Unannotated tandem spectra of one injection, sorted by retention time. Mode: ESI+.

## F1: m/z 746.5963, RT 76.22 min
MAIN PEAKS	183.9865, 605.6249
OTHER PEAKS	547.3849, 729.6479, 728.7191, 727.8236

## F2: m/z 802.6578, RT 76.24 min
MAIN PEAKS	184.0238
OTHER PEAKS	785.0382, 742.3363, 784.2307, 505.5282, 770.5582, 768.9896, 537.7846

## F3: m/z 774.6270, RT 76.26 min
MAIN PEAKS	183.9802
OTHER PEAKS	756.7596, 750.8418, 731.5878, 757.5387, 532.4620, 600.7969, 184.9050, 573.6772, 712.8873, 400.2168

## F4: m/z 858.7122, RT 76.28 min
MAIN PEAKS	183.9899, 841.5938, 185.0148
OTHER PEAKS	840.6483, 602.5585, 185.9941, 800.7917, 717.7799, 802.7303, 603.3983, 798.0354, 827.0398, 799.7238, 394.3372, 824.0541, 593.5797, 520.6245, 541.2886, 691.9009, 820.8374, 747.3318, 578.5259, 474.5547, 675.8021, 791.1052

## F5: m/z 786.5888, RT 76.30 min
MAIN PEAKS	184.0190, 768.6823
OTHER PEAKS	769.7703, 726.8607, 636.1090, 705.0817, 761.2169, 632.4628, 682.5333, 299.1061, 414.4189, 781.3445, 618.4517, 403.4629

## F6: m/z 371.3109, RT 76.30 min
MAIN PEAKS	195.0331, 129.0528, 111.0425, 101.0584, 371.3137, 355.0653, 133.0840, 285.0055, 116.9664, 147.0629, 268.2595, 329.0014
OTHER PEAKS	106.0849, 268.9462, 310.9935, 177.1102, 329.0818, 353.2457, 159.0110, 353.0363, 310.2787, 107.0870, 266.9973, 304.9238, 234.9021, 353.3081, 353.2071, 261.9216

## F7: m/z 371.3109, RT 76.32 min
MAIN PEAKS	259.1555, 355.1022, 241.0730, 128.9508, 146.9783, 353.2553
OTHER PEAKS	354.4311, 313.8768, 311.1449, 329.1467, 111.0533, 362.3939, 268.2822, 227.0449

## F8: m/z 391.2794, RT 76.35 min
MAIN PEAKS	279.0957, 148.9698, 113.0418, 261.0552, 166.9625
OTHER PEAKS	373.3356

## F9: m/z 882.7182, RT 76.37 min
MAIN PEAKS	184.0815, 823.7321, 865.3615, 824.6912, 864.2308
OTHER PEAKS	770.8002, 616.4265, 822.6952, 570.6212, 699.9742, 594.5235, 700.8988, 846.9647, 724.4553, 872.2598, 598.6722, 812.0139, 783.8672, 703.3853, 508.3253, 614.5474, 602.8854, 609.6891, 500.1535, 868.5717, 581.4749, 642.5887, 578.3177

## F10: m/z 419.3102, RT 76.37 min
MAIN PEAKS	149.0213, 135.0786
OTHER PEAKS	109.1003, 361.1672, 123.0786, 95.0842, 207.9694, 311.0813, 162.1227, 390.7996, 335.9705, 158.0357, 261.0754

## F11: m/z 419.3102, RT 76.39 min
MAIN PEAKS	275.0774, 127.0576, 293.2113, 401.3969, 148.9411, 402.3342, 359.1949
OTHER PEAKS	326.8325, 289.2495, 361.0949, 383.2445, 297.2693, 273.0647, 331.2490, 384.4298, 273.9180, 307.3429, 167.1600

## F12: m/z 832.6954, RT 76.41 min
MAIN PEAKS	183.9904, 815.8510, 185.0565, 355.0552, 814.7488, 186.0606
OTHER PEAKS	772.1329, 280.9446, 773.5356, 813.9104, 772.9047, 576.4277, 789.0736, 808.2356, 701.5901, 750.8070, 552.1959, 282.7473, 660.2459, 647.6769, 795.0277, 803.0159, 566.8480, 775.7085, 503.2108, 477.4049, 720.8405, 483.4257

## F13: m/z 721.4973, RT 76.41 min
MAIN PEAKS	184.0705, 185.0739, 247.2023, 133.0839
OTHER PEAKS	186.0745, 291.2283, 124.9984, 121.0629, 147.0788, 149.0941, 117.0884, 165.0882

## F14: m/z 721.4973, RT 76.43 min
MAIN PEAKS	705.5555, 704.4087, 184.0680
OTHER PEAKS	662.6603, 664.4086, 663.6055, 690.5922, 617.6367, 511.5246, 185.1813, 291.2347

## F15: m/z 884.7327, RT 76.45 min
MAIN PEAKS	183.9932, 867.1830, 866.2731, 824.8301, 852.0979
OTHER PEAKS	618.5608, 765.1967, 868.0239, 772.6993, 840.7174, 875.4980, 848.6410, 750.5583, 185.0492, 843.4744, 782.2500, 846.9287, 754.7838, 693.4646, 701.8586, 744.8569, 856.0671, 787.2739, 409.1690, 219.1682, 828.1213, 479.2910, 876.3112

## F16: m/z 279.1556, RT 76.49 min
MAIN PEAKS	149.0212, 219.0372, 261.2148, 95.0845, 109.0996, 261.1592, 206.9693, 123.1151, 135.1150, 201.0426, 134.9768, 123.0791, 121.0989, 93.0684, 130.0836
OTHER PEAKS	222.9701, 261.1309, 137.1310, 133.0991, 243.2053, 97.0635, 137.0952, 205.1989, 161.1316, 149.1305, 234.1504, 218.9076, 209.1507

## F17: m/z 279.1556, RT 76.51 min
MAIN PEAKS	261.1473, 205.0001, 233.1336, 149.0112, 251.1849, 167.0381, 219.0685, 243.1828, 195.0747, 235.0166
OTHER PEAKS	138.0905, 165.1116, 223.0443, 177.0440, 123.0473, 120.9956, 175.2037, 202.8492, 222.2035, 236.9203, 219.8287, 188.0588, 262.0862, 95.0968, 129.1248, 217.1571, 163.0981, 178.1127

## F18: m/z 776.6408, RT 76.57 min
MAIN PEAKS	184.0175, 758.7346, 759.5760, 185.0463
OTHER PEAKS	591.5798, 767.9120, 733.8110, 537.6345, 392.4252, 435.9672, 538.4548, 748.7775, 556.5032, 688.5735, 747.2347, 746.1666, 526.4559, 732.0652, 744.4666, 594.7593, 741.8510, 186.1109, 687.7880, 629.5403, 652.6389, 385.4021, 706.5038, 382.3607

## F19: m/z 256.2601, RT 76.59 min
MAIN PEAKS	238.1818, 239.0531, 196.0418, 214.0445
OTHER PEAKS	228.1170, 199.1670, 210.2130, 185.9931, 182.0610, 215.0276, 183.2095, 112.1132, 211.1480, 125.1477, 201.0772, 166.9783, 158.0298, 169.0880, 221.1377, 122.1271, 200.1277, 220.1994, 154.1936, 128.9950, 137.0974, 206.1941, 195.0587

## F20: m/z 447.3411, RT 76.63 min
MAIN PEAKS	289.1346, 141.1213, 307.3437, 429.4411, 99.1309
OTHER PEAKS	411.3174, 149.0821, 430.3333, 404.1667, 387.1249, 389.3030, 166.9890, 287.9234, 240.0859, 431.1463, 403.3329, 359.1831

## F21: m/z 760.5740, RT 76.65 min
MAIN PEAKS	183.9583
OTHER PEAKS	743.6260, 742.6021, 702.5638, 505.0453, 281.0068, 547.3038, 504.2720, 283.1001, 619.6188, 431.1555, 700.1559, 503.2821

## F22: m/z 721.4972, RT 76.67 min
MAIN PEAKS	183.9804, 703.7351, 703.0800, 704.5449, 184.9897, 661.5581
OTHER PEAKS	595.3955, 606.7051, 657.1692, 641.5760, 663.4996, 580.3170, 685.4312, 713.4221, 501.4293, 594.5437, 482.4004, 401.3098, 659.1473, 711.5558, 678.7531, 627.5542, 588.2258, 547.3552, 559.2914, 497.4826, 537.4679, 539.2625

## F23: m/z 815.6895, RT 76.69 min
MAIN PEAKS	184.0253, 797.7999, 798.7391, 791.2458, 559.3414
OTHER PEAKS	755.8357, 756.4532, 784.8754, 671.4927, 743.4417, 757.6687, 771.4794, 774.4402, 603.5490, 186.0919, 698.3435, 573.2617, 681.8530, 779.9026, 675.0260, 531.5148, 632.6476, 792.5129, 615.6741, 184.9078, 736.8428, 669.7772, 545.5909

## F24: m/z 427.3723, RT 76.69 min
MAIN PEAKS	111.0425, 129.0528, 101.0583
OTHER PEAKS	185.1144, 312.9178, 147.0633, 139.1092, 234.1097, 300.9521, 203.1254, 324.3218, 137.1060, 269.2054, 109.0990, 390.0282, 123.0790, 409.2786, 121.0991, 299.0635, 330.8136, 134.1047, 115.0751, 367.6969, 279.3288, 135.1521, 326.7746

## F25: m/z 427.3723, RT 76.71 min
MAIN PEAKS	269.1776, 287.1989, 409.2796, 129.0388, 315.1974, 410.2680
OTHER PEAKS	367.0413, 427.3683, 111.0743, 369.0536, 185.1055, 297.2032

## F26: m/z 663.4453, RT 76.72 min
MAIN PEAKS	495.2592, 551.3203, 607.3819, 439.1973

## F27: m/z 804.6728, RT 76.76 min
MAIN PEAKS	184.0183, 786.4242
OTHER PEAKS	787.5536, 591.5275, 663.5593, 705.6464, 186.1196, 521.3616, 621.8401

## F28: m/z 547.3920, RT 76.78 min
MAIN PEAKS	305.1336, 193.0099, 263.0144, 133.0843
OTHER PEAKS	221.1146, 292.2287, 165.0879

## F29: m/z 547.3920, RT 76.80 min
MAIN PEAKS	305.0887, 435.2123, 530.4378, 323.1133, 529.5440
OTHER PEAKS	487.3851, 489.1710, 538.6647, 417.2345, 488.3133, 511.7537, 528.7552, 192.9758, 519.4998

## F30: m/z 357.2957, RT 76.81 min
MAIN PEAKS	115.0374, 287.0034, 121.0996, 95.0845, 339.2260, 224.9738, 263.0162, 314.9201, 290.9214
OTHER PEAKS	315.1686, 135.1135, 272.9113, 317.2311, 147.8737, 111.0793, 254.8966, 133.0487, 95.0487, 196.0632, 193.2077, 95.0532, 139.8543

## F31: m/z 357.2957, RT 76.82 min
MAIN PEAKS	245.1479, 339.2608, 115.0008, 133.0241, 357.2922, 227.1702, 297.1359, 340.1948, 265.1971
OTHER PEAKS	283.2498, 299.1706, 285.1336, 325.2896, 321.2479, 259.1683, 311.1702, 257.1314, 337.1266, 312.2054, 239.0734, 135.0432, 234.0424, 209.1369, 341.1548, 243.2497, 246.2490, 241.0102, 189.2225

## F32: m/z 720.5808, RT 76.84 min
MAIN PEAKS	184.0022, 702.6462, 703.6489
OTHER PEAKS	579.5546, 701.9858, 660.4807, 661.8934, 594.4613, 684.4658, 704.6820, 184.8876, 685.7178, 658.7286, 463.4046, 682.2246, 577.9438, 537.6279, 470.2193

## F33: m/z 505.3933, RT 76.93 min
MAIN PEAKS	487.4153, 488.3472, 496.7614, 445.2552, 447.3288, 470.3654, 461.9016
OTHER PEAKS	475.1330, 411.3737, 442.3735, 431.3325, 459.4953, 420.2992, 489.2289, 443.4712, 473.4160, 428.2545, 469.4712, 377.2323, 345.3746, 319.2140, 227.1156, 287.2566, 279.1997, 490.1687, 291.2748, 253.2672, 421.2281

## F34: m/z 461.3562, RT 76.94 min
MAIN PEAKS	222.9731, 149.0210, 223.9744, 224.9724, 179.0240, 459.1876, 207.9612, 109.0993, 123.1154
OTHER PEAKS	95.0840, 205.9599, 97.0992, 457.1785, 247.8410, 177.1564, 415.2430, 266.9779, 128.0605, 238.1452, 154.9988, 238.1296

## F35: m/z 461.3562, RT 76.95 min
MAIN PEAKS	443.3172, 289.1881, 303.2094, 401.2813, 403.2591, 444.2824, 141.1402, 155.1924, 307.2599, 321.2778, 387.3170, 402.4233, 345.3716, 404.2044
OTHER PEAKS	459.2788, 99.1249, 426.4237, 418.1945, 399.3373, 415.2086, 419.4132, 167.0409, 271.2474, 337.2131, 302.2032, 417.3039, 405.2989, 453.3517

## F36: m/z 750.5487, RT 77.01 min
MAIN PEAKS	184.0706, 185.0742, 400.9913
OTHER PEAKS	398.9903, 399.9908, 387.2839, 186.0746, 316.8981, 361.2684, 124.9978

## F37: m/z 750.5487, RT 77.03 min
MAIN PEAKS	390.2299, 183.9852, 732.7919, 364.3063, 692.9280, 387.2897, 732.0226, 692.1178, 361.3338, 690.4996, 184.9945, 609.6609, 733.7999, 707.5731, 365.3968, 673.9243, 551.2936
OTHER PEAKS	392.3860, 715.5557, 663.5931, 691.4835, 741.2020, 386.2849, 705.5618, 698.7750, 589.4224, 667.9733, 455.2655

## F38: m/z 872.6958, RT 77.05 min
MAIN PEAKS	183.9759, 855.8073, 855.0375, 492.3908, 599.5837
OTHER PEAKS	573.4448, 813.0419, 838.2275, 836.0238, 847.0344, 813.7007, 791.1549, 856.7295, 810.7748, 724.4949, 594.3530, 575.5446, 828.5579, 770.9493, 853.6831, 837.1652, 709.3088, 844.9900, 666.6528, 766.6564, 792.7227, 817.6892, 617.4747

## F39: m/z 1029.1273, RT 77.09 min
MAIN PEAKS	1012.1565, 969.7711, 1011.2529, 1010.5507, 972.7778, 916.8431, 1000.1740, 1012.9091, 866.5760, 745.1136, 390.0716, 331.0530, 867.9493, 909.0060, 388.0669, 992.1310, 980.0571, 982.0747, 426.0676, 983.5477, 452.0440, 966.8314, 993.4286, 901.8861, 973.8824, 801.7942, 607.3717, 894.8976

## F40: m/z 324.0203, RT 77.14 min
MAIN PEAKS	263.9765, 265.0252, 306.1898
OTHER PEAKS	305.3243, 282.1368, 307.0268, 266.1735, 219.2180, 212.1035, 268.1700, 315.2986, 279.2126, 296.2942

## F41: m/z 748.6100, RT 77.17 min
MAIN PEAKS	184.0160, 364.2994, 730.6747
OTHER PEAKS	185.0513, 731.5725, 607.5586, 688.6421, 689.8575, 690.9351, 729.9363, 563.6554, 385.3124, 664.0096, 606.6990, 711.9808, 712.6886

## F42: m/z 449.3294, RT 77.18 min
MAIN PEAKS	431.3902, 389.0427, 391.2498, 432.3921, 407.1903, 405.8443, 290.2669, 142.1734
OTHER PEAKS	364.3589, 403.4866, 433.2557, 390.2565, 416.9358, 179.0520, 349.2238, 99.1136, 413.4540, 291.2899, 333.1047, 427.8629, 308.3810, 408.2918, 393.3759, 400.2123, 350.3188, 371.2187, 367.8527, 149.1362

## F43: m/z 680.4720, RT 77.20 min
MAIN PEAKS	662.4902, 663.5278, 624.4868, 621.8712, 622.6376, 644.4124
OTHER PEAKS	672.1442, 473.7208, 620.5574, 633.5995, 606.9944, 618.6436, 608.1859, 671.3031, 635.4613, 552.4219, 619.8640, 638.3538, 343.3260, 320.2539, 664.5126, 470.4149, 666.5274, 491.4115, 453.4215, 617.3394, 421.1953, 518.6959

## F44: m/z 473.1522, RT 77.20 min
MAIN PEAKS	417.2127, 195.0331, 237.0796, 361.1515, 116.9665
OTHER PEAKS	305.0916, 103.0737, 464.9532, 206.9588, 207.9594, 134.9768, 137.1319, 205.9662, 320.9641, 109.0881, 341.3719, 444.8269, 243.8787, 263.0661, 323.6730

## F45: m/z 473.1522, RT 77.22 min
MAIN PEAKS	417.3606, 237.0930, 455.3778, 413.3063, 454.4882, 415.0804, 456.4089
OTHER PEAKS	437.2785, 414.2830, 347.1047, 329.1918, 399.2670, 385.3126, 409.1138, 352.4118, 342.2534, 325.2512, 438.2343, 432.0813, 419.7174, 430.4439, 327.2022, 271.1328, 373.0063, 363.2440, 326.3058

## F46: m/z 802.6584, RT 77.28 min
MAIN PEAKS	183.9964, 784.7083
OTHER PEAKS	661.6176

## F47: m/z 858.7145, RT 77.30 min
MAIN PEAKS	184.0433, 841.5382, 185.0637, 840.6117
OTHER PEAKS	715.7081, 186.0972, 578.0713, 512.8127, 806.8202, 798.6094, 814.7885, 717.9948, 427.3539, 823.1276, 821.0911

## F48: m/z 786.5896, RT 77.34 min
MAIN PEAKS	184.0241
OTHER PEAKS	769.7161, 768.7855, 729.0209, 728.3693, 681.4995, 726.5464, 756.6938, 395.4863, 588.8907, 777.7804, 718.5067, 533.4210, 410.7361, 743.5707, 674.8396, 558.4425, 653.4990, 604.6038, 629.9259, 687.3254, 727.5210

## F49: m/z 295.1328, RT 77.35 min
MAIN PEAKS	179.0242, 137.9987, 123.0789, 277.2009, 95.0843, 109.0997, 224.9765, 135.0788, 123.1152, 137.0942, 121.0991, 207.9712, 137.1057, 251.9856, 222.9765, 205.9626, 197.0348, 149.1298, 178.9708, 111.1154, 141.0892, 277.1587, 277.2367, 97.0992, 193.0275, 97.0640, 111.0789, 109.0632

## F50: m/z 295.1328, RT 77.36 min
MAIN PEAKS	277.2588, 237.1312, 253.1850, 235.1267, 249.1547, 259.1968, 179.0069, 267.1926, 263.2508
OTHER PEAKS	278.1785, 211.2185, 251.2497, 123.1012, 239.1902, 236.1068, 125.1195, 219.2283, 222.1465, 207.0925, 181.0040, 159.0640, 149.1446, 260.1092, 175.1187, 157.0355, 165.0414, 147.1572, 137.0373

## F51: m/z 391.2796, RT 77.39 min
MAIN PEAKS	279.1187, 148.9566, 113.0804, 261.0051, 166.9659
OTHER PEAKS	71.0852, 373.2853, 331.1736

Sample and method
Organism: Homo sapiens
Instrument: LTQ Orbitrap Velos
This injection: method: lipidomics LC-MS/MS, positive mode, C18 column, LTQ Orbitrap Velos; material: cultured lung cells, lipid extract; treatment: mock infection; strain: Calu-3; time: 0 h; extract: MPLEx chloroform/methanol, organic phase (lipids)
Dataset: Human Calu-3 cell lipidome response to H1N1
